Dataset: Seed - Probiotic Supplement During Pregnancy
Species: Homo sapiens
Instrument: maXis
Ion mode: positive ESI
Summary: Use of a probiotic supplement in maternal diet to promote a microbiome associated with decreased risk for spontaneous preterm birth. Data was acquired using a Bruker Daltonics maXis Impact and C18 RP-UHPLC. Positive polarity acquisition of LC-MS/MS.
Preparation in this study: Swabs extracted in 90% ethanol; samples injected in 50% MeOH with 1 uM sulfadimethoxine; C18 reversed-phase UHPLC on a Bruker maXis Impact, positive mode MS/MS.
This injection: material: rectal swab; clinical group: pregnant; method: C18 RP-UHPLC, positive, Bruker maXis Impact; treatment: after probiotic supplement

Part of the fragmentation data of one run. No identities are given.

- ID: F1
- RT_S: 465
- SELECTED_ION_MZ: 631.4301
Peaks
[333.1742,6]
[629.4553,11]
[631.4277,100]

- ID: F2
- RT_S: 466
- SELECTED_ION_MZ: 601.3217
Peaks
[159.0186,3]
[179.0688,15]
[213.0297,2]
[215.0455,2]
[259.0368,18]
[315.1007,43]
[316.1036,5]
[443.1883,5]
[445.2039,2]
[471.1821,10]
[472.1862,2]
[499.2513,14]
[500.2552,3]
[501.2663,5]
[527.2468,17]
[528.2492,5]
[545.2574,15]
[546.2620,4]
[601.3209,100]

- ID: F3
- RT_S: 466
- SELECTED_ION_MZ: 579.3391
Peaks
[152.9952,5]
[162.9800,8]
[180.9904,55]
[216.9913,15]
[219.0068,10]
[235.0024,29]
[237.0548,9]
[244.9868,19]
[262.9975,100]
[264.0005,10]
[319.0614,15]
[375.1252,5]
[393.1356,5]
[449.1994,6]

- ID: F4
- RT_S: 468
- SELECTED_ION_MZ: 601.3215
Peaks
[159.0183,3]
[177.0305,2]
[179.0689,17]
[213.0311,3]
[259.0370,19]
[260.0396,2]
[315.1006,47]
[316.1042,6]
[427.1923,2]
[443.1870,6]
[445.2038,2]
[471.1818,10]
[472.1851,3]
[499.2519,16]
[500.2559,4]
[501.2659,4]
[527.2467,19]
[528.2491,5]
[545.2573,16]
[546.2595,4]
[601.3207,100]

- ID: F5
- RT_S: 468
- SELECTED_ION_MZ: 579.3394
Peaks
[134.9845,4]
[145.0058,4]
[152.9952,4]
[162.9793,9]
[180.9906,56]
[216.9911,17]
[219.0070,9]
[235.0018,28]
[237.0536,10]
[244.9864,22]
[262.9974,100]
[264.0011,8]
[319.0606,15]
[375.1247,6]
[393.1359,6]
[449.1982,7]

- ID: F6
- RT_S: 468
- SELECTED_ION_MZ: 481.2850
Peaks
[425.2206,13]
[426.2310,2]
[478.3643,1]
[479.3180,2]
[479.3740,2]
[481.2844,100]

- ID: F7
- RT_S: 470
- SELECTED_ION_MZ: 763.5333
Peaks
[449.2552,1]
[760.4625,1]
[760.4996,1]
[760.9992,1]
[761.5016,2]
[761.5494,3]
[761.9788,1]
[763.5322,100]

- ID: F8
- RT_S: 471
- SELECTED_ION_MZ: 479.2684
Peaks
[367.1428,15]
[368.1445,4]
[405.1932,3]
[423.2046,44]
[424.2118,8]
[425.2095,3]
[463.3281,5]
[477.3123,4]
[477.3595,3]
[479.2700,100]

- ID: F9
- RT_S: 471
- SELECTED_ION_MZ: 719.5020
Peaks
[261.1136,1]
[337.1130,1]
[479.2718,1]
[716.4716,3]
[716.9695,3]
[717.4816,3]
[717.9688,1]
[719.5043,100]

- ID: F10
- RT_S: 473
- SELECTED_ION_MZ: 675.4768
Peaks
[311.2971,1]
[337.1068,3]
[365.1399,5]
[366.1424,1]
[672.4423,2]
[672.9501,1]
[673.3552,1]
[673.4976,2]
[675.4772,100]

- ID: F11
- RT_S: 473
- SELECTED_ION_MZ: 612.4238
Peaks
[283.2688,1]
[317.1748,3]
[337.1062,1]
[389.1772,1]
[609.3484,8]
[609.4094,2]
[609.8740,1]
[609.9149,2]
[610.3604,4]
[610.4143,2]
[612.4229,100]

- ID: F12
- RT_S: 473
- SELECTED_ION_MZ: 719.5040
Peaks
[337.1089,12]
[365.1499,3]
[418.2467,3]
[519.3370,4]
[716.5121,7]
[717.4600,8]
[717.5239,19]
[717.9505,4]
[719.5045,100]

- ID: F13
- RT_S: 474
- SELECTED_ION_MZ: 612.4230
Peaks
[167.0688,1]
[259.0389,1]
[269.1351,1]
[283.2662,7]
[284.2699,2]
[315.1005,2]
[317.1762,2]
[318.1764,1]
[487.1907,1]
[609.3552,3]
[609.4177,2]
[609.8615,1]
[610.3565,1]
[610.8721,1]
[612.4228,100]

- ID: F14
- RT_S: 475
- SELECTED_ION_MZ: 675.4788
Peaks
[125.0993,3]
[133.0893,3]
[337.1080,19]
[365.1406,35]
[366.1444,3]
[631.7221,3]
[672.4483,14]
[672.9372,6]
[673.4547,17]
[673.4973,15]
[675.4777,100]

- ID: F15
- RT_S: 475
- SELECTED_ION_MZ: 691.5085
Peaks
[184.8925,1]
[337.1078,1]
[631.4407,1]
[688.4461,1]
[688.4962,1]
[689.4104,1]
[689.4697,1]
[691.5090,100]

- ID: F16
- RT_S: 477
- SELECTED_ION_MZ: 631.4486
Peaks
[505.2984,7]
[628.4172,30]
[628.9176,17]
[629.4246,14]
[629.4676,19]
[629.9075,4]
[631.4478,100]

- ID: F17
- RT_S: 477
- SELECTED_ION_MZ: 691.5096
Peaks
[131.0719,4]
[337.1107,9]
[505.3024,11]
[688.4127,8]
[688.4836,5]
[689.3705,18]
[689.5021,19]
[691.5051,100]

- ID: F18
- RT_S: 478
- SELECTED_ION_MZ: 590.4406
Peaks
[87.0432,6]
[99.0795,6]
[108.0843,4]
[117.0921,18]
[137.1025,4]
[157.1203,5]
[175.1330,11]
[295.1969,10]
[311.2974,7]
[313.2076,5]
[331.2176,7]
[411.3643,12]
[587.4197,100]
[587.5514,4]
[587.8409,5]
[588.4252,40]

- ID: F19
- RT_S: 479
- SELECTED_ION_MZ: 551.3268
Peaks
[295.1959,1]
[393.1917,1]
[421.1909,2]
[422.1886,1]
[449.2576,11]
[450.2596,3]
[451.2722,6]
[452.2766,1]
[477.2514,9]
[478.2554,3]
[493.2444,1]
[495.2614,4]
[496.2663,1]
[519.3176,1]
[549.3103,4]
[549.3843,1]
[551.3264,100]

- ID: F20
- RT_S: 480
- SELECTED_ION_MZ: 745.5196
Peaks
[743.4216,1]
[743.5320,1]
[743.9143,1]
[745.5193,100]

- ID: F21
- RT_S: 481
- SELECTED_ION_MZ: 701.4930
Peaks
[701.4926,100]

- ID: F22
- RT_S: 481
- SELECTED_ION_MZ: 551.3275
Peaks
[89.0611,3]
[311.3020,2]
[449.2558,10]
[450.2627,2]
[451.2667,8]
[475.3170,4]
[477.2503,10]
[495.2569,3]
[507.3289,3]
[517.3276,3]
[519.3127,5]
[548.3734,2]
[549.3129,6]
[549.3748,4]
[551.3276,100]

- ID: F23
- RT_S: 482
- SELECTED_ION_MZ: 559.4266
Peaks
[261.1483,2]
[311.2979,3]
[519.3123,6]
[557.3798,4]
[559.4281,100]

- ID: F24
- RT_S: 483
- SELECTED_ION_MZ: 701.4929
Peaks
[337.1067,5]
[361.2342,3]
[365.1480,4]
[439.3829,5]
[670.3792,6]
[697.9050,5]
[698.4642,5]
[699.3983,4]
[699.4907,7]
[699.8894,3]
[701.4917,100]

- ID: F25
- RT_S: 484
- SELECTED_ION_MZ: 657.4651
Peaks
[654.3771,2]
[654.4236,2]
[654.4619,4]
[655.3562,3]
[655.4445,6]
[655.4938,3]
[655.8643,3]
[655.9486,2]
[657.4643,100]

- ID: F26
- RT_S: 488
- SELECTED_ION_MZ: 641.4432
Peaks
[171.1011,1]
[325.2026,1]
[337.1012,1]
[415.2373,1]
[437.2310,1]
[529.3787,1]
[638.4468,1]
[639.3415,1]
[639.4436,2]
[639.8965,1]
[641.4435,100]

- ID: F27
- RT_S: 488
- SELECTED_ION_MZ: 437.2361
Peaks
[437.2355,100]
[437.3336,12]

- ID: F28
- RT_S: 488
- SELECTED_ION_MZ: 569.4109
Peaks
[437.2345,13]
[566.3322,4]
[567.3720,15]
[567.8705,4]
[569.4090,100]

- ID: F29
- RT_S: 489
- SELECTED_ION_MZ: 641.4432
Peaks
[337.1078,1]
[449.2517,1]
[638.4219,1]
[639.4121,1]
[639.4651,1]
[641.4434,100]

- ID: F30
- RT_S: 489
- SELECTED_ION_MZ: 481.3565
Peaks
[97.1012,5]
[125.0962,8]
[478.3344,4]
[479.3534,6]
[481.3561,100]

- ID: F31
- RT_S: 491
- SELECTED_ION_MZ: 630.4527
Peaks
[99.0805,19]
[117.0902,100]
[157.1026,28]
[175.1331,66]
[186.1232,11]
[233.1770,40]
[255.1590,20]
[264.9991,9]
[313.2025,45]
[331.2126,27]
[371.2427,21]
[389.2547,59]
[390.2624,9]
[429.2863,18]
[447.2979,65]
[448.3019,15]
[505.3397,57]
[506.3379,13]
[545.3797,9]
[563.3826,50]
[564.4012,9]
[619.4113,15]
[621.4326,46]
[622.4342,15]
[627.4438,18]
[628.4544,10]

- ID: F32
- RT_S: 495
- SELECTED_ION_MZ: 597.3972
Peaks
[261.1347,7]
[574.4000,9]
[574.9028,4]
[595.4282,11]
[595.8701,4]
[597.3993,100]

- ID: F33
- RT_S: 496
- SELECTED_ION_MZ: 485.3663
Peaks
[445.3103,5]
[483.3807,8]
[485.3647,100]

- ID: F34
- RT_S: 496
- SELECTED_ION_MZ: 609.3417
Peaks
[263.0023,5]
[413.3835,4]
[437.3444,7]
[450.3347,4]
[479.2664,12]
[485.3640,5]
[497.2076,6]
[507.2685,9]
[508.2599,4]
[553.2880,5]
[571.3636,5]
[605.8939,10]
[606.3948,9]
[607.3323,30]
[607.3940,10]
[607.4554,8]
[609.3481,100]

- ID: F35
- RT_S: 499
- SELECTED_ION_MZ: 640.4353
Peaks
[125.0933,1]
[317.1766,1]
[325.2020,1]
[326.2084,1]
[337.1038,1]
[604.4053,1]
[637.4481,1]
[637.5186,1]
[638.4542,1]
[640.4333,100]

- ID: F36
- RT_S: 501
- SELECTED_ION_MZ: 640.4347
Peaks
[317.1685,1]
[325.1995,2]
[337.1073,3]
[338.1171,1]
[387.2003,1]
[590.8848,1]
[637.3654,1]
[637.4653,1]
[638.4255,1]
[638.9176,1]
[640.4339,100]

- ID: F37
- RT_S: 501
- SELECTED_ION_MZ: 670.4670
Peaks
[109.0606,1]
[667.0895,1]
[667.3989,2]
[667.5249,2]
[667.9538,1]
[668.3992,1]
[668.4783,1]
[668.5221,2]
[670.4644,100]

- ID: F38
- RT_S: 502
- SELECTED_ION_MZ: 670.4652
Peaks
[667.0881,1]
[667.3817,1]
[667.4738,1]
[667.5163,1]
[668.4439,1]
[668.5271,1]
[670.4646,100]

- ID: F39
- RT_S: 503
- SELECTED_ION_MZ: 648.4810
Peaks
[87.0434,5]
[99.0793,7]
[117.0899,14]
[175.1329,6]
[337.1074,100]
[338.1120,14]
[645.4912,10]
[646.3801,7]

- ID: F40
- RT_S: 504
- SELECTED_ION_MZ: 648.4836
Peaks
[79.0628,5]
[87.0458,8]
[99.0799,7]
[108.0844,11]
[115.0760,6]
[117.0912,16]
[137.1048,5]
[157.1215,6]
[175.1326,13]
[233.1741,4]
[337.1080,100]
[338.1152,13]
[645.3848,6]
[645.4521,6]

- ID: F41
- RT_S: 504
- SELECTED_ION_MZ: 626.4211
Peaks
[541.0189,10]
[603.4160,6]
[623.0422,100]
[624.0435,29]
[626.4202,72]

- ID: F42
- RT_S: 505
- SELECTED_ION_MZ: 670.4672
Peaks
[407.2084,1]
[667.4027,1]
[670.4670,100]

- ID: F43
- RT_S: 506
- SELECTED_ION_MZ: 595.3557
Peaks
[101.0598,1]
[409.1522,1]
[465.2136,5]
[466.2149,1]
[483.2309,1]
[484.2276,1]
[494.3074,1]
[537.2752,1]
[539.2927,13]
[540.2953,4]
[541.2932,1]
[592.4507,1]
[593.3290,2]
[593.3839,2]
[595.3550,100]

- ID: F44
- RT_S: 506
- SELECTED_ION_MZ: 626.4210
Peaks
[541.0163,12]
[603.4186,5]
[623.0423,100]
[624.0433,27]
[626.4220,64]

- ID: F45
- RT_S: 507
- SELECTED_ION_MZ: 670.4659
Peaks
[407.2108,2]
[667.4252,1]
[670.4660,100]

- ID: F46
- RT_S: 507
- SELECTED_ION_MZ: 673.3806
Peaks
[670.4662,100]
[670.9678,82]
[671.4688,35]
[673.3800,5]

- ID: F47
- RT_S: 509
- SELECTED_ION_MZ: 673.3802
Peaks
[407.2085,4]
[669.9605,6]
[670.4653,100]
[670.9676,78]
[671.4677,33]
[673.3782,9]

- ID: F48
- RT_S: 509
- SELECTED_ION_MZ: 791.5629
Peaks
[137.1060,1]
[184.0729,1]
[337.1075,2]
[365.1422,1]
[477.3409,1]
[788.5210,2]
[789.0197,1]
[789.5194,1]
[789.5913,5]
[790.0077,1]
[791.5623,100]

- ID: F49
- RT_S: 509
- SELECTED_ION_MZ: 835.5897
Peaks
[780.5738,6]
[832.5821,8]
[833.4735,19]
[833.6039,36]
[835.5893,100]

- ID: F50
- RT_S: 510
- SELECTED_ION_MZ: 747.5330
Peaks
[337.1050,1]
[393.2159,1]
[744.4827,1]
[744.5541,1]
[745.0030,1]
[745.5511,4]
[747.5330,100]

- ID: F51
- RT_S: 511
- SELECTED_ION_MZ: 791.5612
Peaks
[337.1091,5]
[365.1362,3]
[459.3221,6]
[460.3338,3]
[788.5268,5]
[789.0094,4]
[789.4534,4]
[789.5197,9]
[789.5831,23]
[791.5627,100]
